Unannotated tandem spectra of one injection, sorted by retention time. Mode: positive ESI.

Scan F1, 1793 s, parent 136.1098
Ion m/z: 121.0895,136.1108
Rel. Int.: 12.0,100.0

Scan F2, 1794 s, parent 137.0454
Ion m/z: 96.0744,119.0330,137.0431
Rel. Int.: 12.7,65.9,100.0

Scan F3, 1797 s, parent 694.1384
Ion m/z: 136.0163,174.1292,320.9665,337.8916,351.0478,374.2469,461.5531,488.3369,506.0497,573.8943,600.1094,604.0334,694.1431
Rel. Int.: 7.8,22.5,20.8,4.0,12.0,3.1,2.6,2.6,41.6,2.4,65.0,6.9,100.0

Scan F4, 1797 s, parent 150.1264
Ion m/z: 77.0375,106.0831,121.0863,150.1271
Rel. Int.: 10.9,5.3,17.5,100.0

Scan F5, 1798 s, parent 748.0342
Ion m/z: 55.0541,80.9455,153.0011,259.7147,336.7103,420.0022,483.9598,524.5641,564.9363,675.9726,676.5992,676.9561,693.9877,694.0958,727.9802,730.4547,735.7565,748.0295
Rel. Int.: 9.5,15.9,49.6,7.6,2.4,2.8,2.6,2.5,24.4,9.6,3.3,4.0,100.0,23.4,2.4,3.2,2.0,13.4

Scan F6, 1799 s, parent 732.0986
Ion m/z: 233.0688,381.7607,575.3206,638.0659,666.3066,666.3683,709.6961
Rel. Int.: 4.1,5.4,10.9,100.0,11.1,4.8,10.0

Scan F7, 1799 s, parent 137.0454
Ion m/z: 136.1044,137.0440,137.1099
Rel. Int.: 13.0,100.0,31.5

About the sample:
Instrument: 6530A Q-TOF LC/MS
Preparation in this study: Standards analysed by LC-MS/MS on an Agilent 6530A Q-TOF with collision energies of 10, 20 and 30 eV.
Study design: MS2 spectra of purified schizokinen and its analogues (schizokinen, schizokinen A, N-deoxy-schizokinen, N-deoxy-schizokinen A) were acquired at three collision energies for molecular networking. The runs are standards named by precursor m/z.
Run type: standard
Dataset: Schizokinen and its analogues - MS2 - molecular networking
